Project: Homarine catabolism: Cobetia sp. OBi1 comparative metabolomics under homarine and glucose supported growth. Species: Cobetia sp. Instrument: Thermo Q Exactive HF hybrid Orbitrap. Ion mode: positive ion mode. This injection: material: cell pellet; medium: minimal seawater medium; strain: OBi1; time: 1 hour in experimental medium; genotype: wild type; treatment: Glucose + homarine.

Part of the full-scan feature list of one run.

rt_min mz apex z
19.83 123.056 7.5e4 -
19.85 255.098 5.9e4 -
19.85 250.942 1.0e4 -
19.90 300.885 1.4e4 -
19.95 179.035 1.6e4 -
19.95 139.087 7.9e3 -
20.01 382.878 1.0e4 -
20.01 98.985 8.0e3 -
20.01 370.963 8.0e3 -
20.02 217.951 8.0e3 -
20.04 397.974 8.3e3 -
20.04 222.921 8.1e3 -
20.06 202.918 1.1e4 -
20.06 122.547 1.1e4 -
20.06 252.940 9.7e3 -
20.08 315.921 8.6e3 -
20.11 116.002 8.7e3 -
20.16 278.904 3.0e4 -
20.18 411.990 3.9e4 -
20.18 220.134 9.8e3 -
20.18 356.881 8.1e3 -
20.22 151.012 1.5e4 -
20.24 402.884 1.1e4 -
20.27 223.955 9.3e3 -
20.27 214.180 8.7e3 -
20.32 106.066 1.9e4 -
20.32 73.085 1.2e4 -
20.32 140.144 9.0e3 -
20.32 122.060 8.8e3 -
20.34 96.056 6.4e4 -
20.34 148.061 5.0e4 -
20.34 130.050 4.6e4 -
20.34 120.056 3.0e4 -
20.34 85.051 2.9e4 -
20.34 230.085 1.6e4 -
20.34 152.082 1.1e4 -
20.34 126.078 1.1e4 -
20.34 99.067 1.1e4 -
20.34 204.913 1.0e4 -
20.34 273.127 9.4e3 -
20.34 129.102 9.3e3 -
20.34 132.077 9.2e3 -
20.34 130.098 8.4e3 -
20.36 391.285 4.7e4 1
20.38 447.348 3.5e4 1
20.38 236.072 2.2e4 -
20.38 80.949 8.6e3 -
20.38 144.081 7.9e3 -
20.39 280.984 1.3e4 -
20.39 145.097 8.4e3 -
20.41 129.957 1.2e4 -
20.41 412.889 9.5e3 -
20.41 174.113 8.5e3 -
20.41 318.113 8.4e3 -
20.43 382.131 1.2e4 -
20.43 282.030 9.7e3 -
20.43 226.905 7.9e3 -
20.44 252.046 1.4e4 -
20.44 141.114 8.2e3 -
20.46 240.143 7.9e3 -
20.50 335.945 9.3e3 -
20.50 222.921 8.8e3 -
20.51 468.855 1.1e4 -
20.55 151.097 8.2e3 -
20.57 300.977 1.5e4 -
20.57 259.951 8.7e3 -
20.57 256.984 8.6e3 -
20.60 140.021 1.8e4 -
20.64 189.020 8.5e3 -
20.69 202.918 1.2e4 -
20.73 130.958 8.4e3 -
20.74 160.902 1.7e4 -
20.74 422.869 1.1e4 -
20.74 257.968 9.9e3 -
20.76 123.007 1.3e4 -
20.76 274.911 1.3e4 -
20.76 296.918 1.2e4 -
20.78 234.918 4.9e4 -
20.78 186.912 1.3e4 -
20.80 202.934 9.6e3 -
20.80 279.159 9.6e3 -
20.80 258.917 7.9e3 -
20.81 221.017 1.4e4 -
20.81 380.900 8.7e3 -
20.85 122.007 8.4e4 -
20.85 149.014 3.0e4 -
20.85 167.107 8.0e3 -
20.87 141.051 8.8e4 -
20.87 218.937 2.8e4 -
20.87 373.946 1.6e4 -
20.87 143.011 1.0e4 -
20.87 402.884 8.7e3 -
20.87 93.074 8.5e3 -
20.89 198.950 1.2e4 -
20.89 453.881 1.1e4 -
20.90 137.071 8.4e3 -
20.94 96.958 1.8e4 -
20.96 275.928 8.5e3 -
20.99 212.212 1.4e4 -
20.99 150.092 8.0e3 -
21.05 145.979 1.8e4 -
21.08 104.107 8.2e3 -
21.10 447.926 9.5e3 -
21.10 199.950 8.3e3 -
21.14 147.978 8.7e3 -
21.17 222.966 1.6e4 -
21.17 157.029 1.0e4 -
21.17 414.837 8.5e3 -
21.21 97.051 1.2e4 -
21.21 137.057 1.2e4 -
21.22 391.285 4.5e4 -
21.22 159.077 3.8e4 -
21.22 447.348 3.4e4 -
21.22 120.056 2.4e4 -
21.22 85.052 2.1e4 -
21.22 106.066 1.2e4 -
21.22 300.943 9.6e3 -
21.22 343.296 9.1e3 -
21.22 230.085 8.4e3 -
21.22 273.127 8.0e3 -
21.24 226.054 1.6e4 -
21.24 259.917 1.3e4 -
21.24 318.113 9.3e3 -
21.26 137.071 8.1e3 -
21.28 284.197 1.3e4 -
21.29 158.165 3.1e4 -
21.29 197.009 1.6e4 -
21.29 179.011 1.3e4 -
21.29 336.860 1.2e4 -
21.29 136.946 1.1e4 -
21.29 144.081 8.9e3 -
21.31 197.017 2.8e4 -
21.31 346.983 1.7e4 -
21.31 370.983 1.5e4 -
21.31 181.939 1.3e4 -
21.31 251.979 9.1e3 -
21.31 82.066 8.7e3 -
21.31 247.166 8.4e3 -
21.33 259.148 8.3e4 -
21.33 101.035 8.5e3 -
21.36 226.180 1.5e4 -
21.36 273.961 1.3e4 -
21.36 117.139 9.7e3 -
21.36 192.062 8.9e3 -
21.36 217.951 8.5e3 -
21.36 324.077 7.9e3 -
21.38 237.912 2.2e4 -
21.42 218.896 1.3e4 -
21.43 89.035 2.9e4 -
21.43 203.053 2.3e4 -
21.43 339.265 1.8e4 -
21.43 115.095 1.3e4 -
21.43 101.035 8.8e3 -
21.43 112.040 8.1e3 -
21.43 273.127 8.0e3 -
21.45 142.086 3.5e4 -
21.45 438.842 1.7e4 -
21.45 188.942 1.6e4 -
21.45 260.151 1.3e4 -
21.45 178.058 9.8e3 -
21.47 92.071 7.3e4 -
21.47 122.970 1.6e4 -
21.47 154.086 8.6e3 -
21.49 184.075 8.5e3 -
21.50 143.049 1.5e4 -
21.50 120.091 1.4e4 -
21.50 224.100 1.1e4 -
21.50 219.983 9.3e3 -
21.56 182.024 7.9e3 -
21.57 190.050 3.2e4 -
21.57 273.254 1.1e4 -
21.57 101.091 8.3e3 -
21.59 166.065 7.5e4 -
21.59 162.929 2.9e4 -
21.59 374.904 2.6e4 -
21.59 226.937 2.4e4 -
21.59 250.892 1.8e4 -
21.59 124.004 1.3e4 -
21.59 335.945 8.4e3 -
21.61 119.040 3.5e4 -
21.61 269.035 2.7e4 -
21.61 351.938 2.4e4 -
21.61 252.916 1.0e4 -
21.61 113.060 8.1e3 -
21.63 186.944 8.9e4 -
21.63 299.943 1.9e4 -
21.63 292.909 1.4e4 -
21.63 112.040 9.0e3 -
21.63 102.034 8.4e3 -
21.64 223.097 6.6e4 -
21.64 356.881 8.4e3 -
21.70 341.104 4.9e4 -
21.70 297.050 1.5e4 -
21.70 187.945 1.4e4 -
21.71 184.920 2.5e4 -
21.71 161.999 2.0e4 -
21.71 188.958 1.8e4 -
21.71 402.884 1.2e4 -
21.71 412.889 9.3e3 -
21.73 187.978 8.3e3 -
21.75 375.938 3.3e4 -
21.75 121.029 8.9e3 -
21.77 202.922 4.7e4 -
21.77 452.882 4.5e4 -
21.77 165.071 2.0e4 -
21.77 229.199 1.7e4 -
21.77 122.547 1.0e4 -
21.77 179.061 8.3e3 -
21.77 475.957 8.0e3 -
21.78 130.967 9.9e4 -
21.78 120.973 9.0e4 1
21.78 378.901 2.2e4 -
21.78 167.013 1.5e4 -
21.78 128.107 1.1e4 -
21.78 82.015 9.4e3 -
21.80 97.992 8.8e4 -
21.80 161.050 4.7e4 -
21.80 132.965 4.6e4 -
21.80 198.001 3.0e4 -
21.80 298.910 1.6e4 -
21.80 496.872 9.4e3 -
21.80 186.197 8.1e3 -
21.80 174.113 8.0e3 -
21.82 116.002 9.6e3 -
21.82 311.945 8.0e3 -
21.84 228.196 1.0e5 -
21.84 168.946 7.2e4 -
21.84 203.956 4.9e4 -
21.84 136.950 2.0e4 -
21.84 137.050 1.5e4 -
21.84 296.927 1.0e4 -
21.84 195.975 1.0e4 -
21.85 418.894 2.3e4 -
21.85 274.937 1.3e4 -
21.85 274.945 8.4e3 -
21.87 182.078 4.3e4 -
21.87 536.864 1.5e4 -
21.87 146.926 1.5e4 -
21.89 143.040 1.1e5 -
21.89 125.038 5.2e4 -
21.89 151.036 2.6e4 -
21.89 297.961 2.3e4 -
21.89 437.926 8.8e3 -
21.91 62.049 1.2e4 -
21.94 308.885 7.9e3 -
21.97 123.056 1.1e5 -
21.97 120.056 1.0e5 -
21.97 86.097 9.7e4 -
21.97 141.066 9.4e4 -
21.97 90.056 9.2e4 -
21.97 96.045 8.8e4 -
21.97 93.045 8.0e4 -
21.97 123.079 7.6e4 -
21.97 135.077 5.4e4 -
21.97 66.035 4.2e4 -
